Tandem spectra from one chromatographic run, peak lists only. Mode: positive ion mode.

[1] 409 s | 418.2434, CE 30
71.2595, 492
79.7600, 548
88.1121, 999
119.8800, 489
323.5801, 656

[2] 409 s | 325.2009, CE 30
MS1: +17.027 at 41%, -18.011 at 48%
123.0804, 999
138.8162, 724
179.7792, 702
293.8703, 838

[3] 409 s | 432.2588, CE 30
88.1121, 999
91.1003, 242
176.8687, 250
187.9238, 255

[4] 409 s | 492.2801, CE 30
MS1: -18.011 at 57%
52.3956, 468
59.1845, 426
65.6501, 501
102.1276, 999
179.1504, 489
438.3436, 462

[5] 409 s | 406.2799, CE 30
67.1919, 852
101.0598, 906
106.3034, 980
163.9524, 879
248.6627, 999
326.3511, 951

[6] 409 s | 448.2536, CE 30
58.9024, 316
88.1120, 999
135.0800, 301
212.1188, 319
380.0785, 314

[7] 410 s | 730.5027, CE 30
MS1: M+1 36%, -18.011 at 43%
127.8775, 350
184.0734, 922
451.0659, 416
462.9753, 361
581.4409, 383
589.4852, 999

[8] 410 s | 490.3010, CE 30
88.1122, 999
115.1472, 395
118.9193, 446
178.0378, 372

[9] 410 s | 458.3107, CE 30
58.4304, 576
70.2967, 616
88.1118, 999
187.4800, 606
272.3759, 608
283.5151, 682
287.4187, 671
322.2252, 749
430.4790, 700

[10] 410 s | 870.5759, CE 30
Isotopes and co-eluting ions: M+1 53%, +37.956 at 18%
95.0851, 263
170.0580, 413
184.0734, 467
352.7647, 183
359.2572, 365
508.2207, 160
570.2279, 164
643.4719, 999

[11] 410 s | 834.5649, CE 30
184.0734, 999
192.0401, 69
207.0730, 43
264.7915, 45
323.3588, 46
419.6729, 44
485.9202, 40
655.8712, 46
729.5978, 40

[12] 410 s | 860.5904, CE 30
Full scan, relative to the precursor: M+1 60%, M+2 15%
184.0732, 999
802.5317, 41

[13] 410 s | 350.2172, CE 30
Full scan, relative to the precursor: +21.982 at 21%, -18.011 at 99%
50.7861, 953
103.2328, 852
105.4600, 886
120.6287, 999
323.6210, 769

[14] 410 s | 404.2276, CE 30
88.1122, 999
148.1808, 877
176.0112, 805
194.1361, 830

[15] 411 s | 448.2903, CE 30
57.1629, 426
82.3574, 378
88.1122, 999
94.2717, 366
96.5820, 335
104.5267, 408
111.6668, 414
178.4657, 392
228.1573, 381

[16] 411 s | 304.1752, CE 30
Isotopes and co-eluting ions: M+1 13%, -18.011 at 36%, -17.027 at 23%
59.2999, 860
92.9311, 999
97.2468, 839
167.4058, 835
191.4173, 863

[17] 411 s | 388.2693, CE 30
69.0272, 366
88.1120, 999
122.8474, 342
182.0577, 360
190.7962, 339
324.1173, 368

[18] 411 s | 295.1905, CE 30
57.2732, 797
71.8123, 909
100.3040, 914
163.1521, 999
228.3176, 923

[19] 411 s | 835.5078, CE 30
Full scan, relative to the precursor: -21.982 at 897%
146.9822, 183
184.0731, 999
192.0392, 75
327.7217, 70
523.7347, 74
653.4535, 354
835.5068, 137

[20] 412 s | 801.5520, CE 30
86.0962, 36
184.0732, 999

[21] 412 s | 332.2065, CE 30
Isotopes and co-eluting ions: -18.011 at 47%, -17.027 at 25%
88.1118, 999
101.0593, 691
154.0132, 627
171.0981, 609

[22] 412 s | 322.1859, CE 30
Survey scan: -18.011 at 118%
61.2427, 937
66.7780, 768
68.7707, 999
70.9943, 823
87.2346, 973
136.2892, 822
191.4578, 816

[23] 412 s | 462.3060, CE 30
88.1124, 999
120.0286, 746
122.4984, 755
134.6984, 719
178.6351, 648
194.2757, 694
268.5851, 616

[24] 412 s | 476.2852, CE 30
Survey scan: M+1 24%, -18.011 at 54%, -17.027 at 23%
62.0009, 515
64.0059, 608
88.1117, 999
92.3260, 573
105.5558, 517
136.5295, 574
165.2583, 515
253.3988, 521
260.6992, 547

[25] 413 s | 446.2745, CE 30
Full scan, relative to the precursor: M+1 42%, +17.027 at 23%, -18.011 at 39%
88.1118, 478
188.0724, 259
263.8310, 219
302.9426, 217
386.3416, 999

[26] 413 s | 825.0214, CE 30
146.9816, 713
184.0731, 191
335.2582, 52
487.2202, 34
619.4721, 83
620.4718, 31
641.4534, 999
642.4568, 444
765.4455, 216
766.4479, 106

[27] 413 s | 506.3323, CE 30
88.1119, 999
244.8167, 509

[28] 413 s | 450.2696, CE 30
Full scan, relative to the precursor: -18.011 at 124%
50.3370, 608
52.9117, 516
58.6616, 525
88.1120, 999
166.3742, 576
238.5729, 547
368.6710, 514

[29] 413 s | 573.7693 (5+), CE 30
371.0949, 557
551.5616, 561
573.7695, 999
797.2611, 669
2777.7690, 594

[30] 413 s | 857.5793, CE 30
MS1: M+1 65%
107.4148, 211
112.1442, 205
184.0735, 999

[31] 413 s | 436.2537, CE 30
56.0300, 325
149.0234, 999
167.0335, 393
239.1911, 303
282.2487, 285

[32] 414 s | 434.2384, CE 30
59.8220, 752
78.4487, 688
88.1120, 999
103.8882, 635
177.5060, 725
353.2669, 749

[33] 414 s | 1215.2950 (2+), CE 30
170.3729, 116
184.0729, 999
202.0760, 120
641.4585, 380
642.4576, 198
768.8169, 121
824.5217, 187
825.5236, 173
1625.0818, 163

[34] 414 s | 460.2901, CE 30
76.0306, 67
88.1124, 79
159.0650, 999
383.3151, 605

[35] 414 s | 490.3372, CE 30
56.6619, 552
59.1176, 553
75.4346, 601
88.1122, 999
109.2918, 491
168.2170, 557

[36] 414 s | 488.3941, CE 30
59.0602, 673
88.1121, 999
287.1315, 474
300.0301, 528

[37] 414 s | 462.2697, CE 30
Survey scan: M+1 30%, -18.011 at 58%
76.0369, 606
77.9229, 679
88.1120, 999
111.0798, 610
141.0542, 628
159.0646, 610
202.0723, 564
267.7861, 727
364.7177, 715

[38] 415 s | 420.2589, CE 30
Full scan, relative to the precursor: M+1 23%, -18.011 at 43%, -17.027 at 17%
51.6794, 999
56.8360, 765
68.6890, 733
114.7296, 740
139.9504, 787
145.0967, 829

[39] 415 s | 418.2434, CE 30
51.1500, 702
88.1122, 999
102.8226, 672
113.0605, 709
228.3106, 721

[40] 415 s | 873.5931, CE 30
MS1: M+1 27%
137.1320, 69
184.0732, 999
185.0773, 111
186.2068, 65
630.6869, 66

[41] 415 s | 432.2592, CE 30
55.2684, 309
57.5238, 378
76.9233, 365
88.1118, 999
104.5124, 322
159.0657, 376
171.4426, 370

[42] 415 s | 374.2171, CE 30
56.8462, 413
56.8658, 367
88.1122, 999
94.0368, 404

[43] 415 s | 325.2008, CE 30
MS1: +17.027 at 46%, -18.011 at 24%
73.5283, 956
80.6042, 999
85.5841, 914
94.1907, 964
136.1559, 973
137.0980, 994
193.5043, 907
242.6687, 954

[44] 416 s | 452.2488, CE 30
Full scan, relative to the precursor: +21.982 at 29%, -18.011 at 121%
89.0594, 898
146.9877, 804
182.1508, 818
185.8714, 805
239.1490, 999
413.7072, 898

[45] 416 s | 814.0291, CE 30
86.0963, 37
184.0733, 999

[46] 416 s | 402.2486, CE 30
74.5625, 906
79.3972, 876
131.1777, 950
156.8254, 955
232.5550, 953
356.9351, 999

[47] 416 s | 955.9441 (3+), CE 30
202.1063, 293
216.1245, 282
315.6091, 152
361.1085, 188
623.5724, 155
650.4380, 180
856.2199, 233
955.9473, 999
1051.6326, 160
1750.9423, 187
1774.8098, 173

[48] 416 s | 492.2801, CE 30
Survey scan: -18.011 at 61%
76.9416, 686
88.1127, 535
102.1274, 999
109.0167, 537

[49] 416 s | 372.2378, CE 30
73.0148, 409
88.1121, 999
143.1635, 403
242.7877, 410
315.8944, 374

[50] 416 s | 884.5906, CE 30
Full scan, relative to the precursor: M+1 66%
184.0734, 999
500.3098, 146
524.3166, 188
690.9888, 136
809.1048, 117

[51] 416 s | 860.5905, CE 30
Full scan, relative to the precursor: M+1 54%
184.0733, 999
802.5375, 56

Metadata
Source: Caenorhabditis elegans
Mass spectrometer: Thermo Orbitrap ID-X Tribrid
This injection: method: positive mode lipidomics, C18; time: day 1 adult; genotype: wild type; medium: NGM plates with OP50, 51 mM NaCl; material: whole worms (day 1 adults); chromatography: Reversed phase; Thermo Accucore Vanquish C18+ UHPLC (100 x 2.1mm, 1.5um)
Title: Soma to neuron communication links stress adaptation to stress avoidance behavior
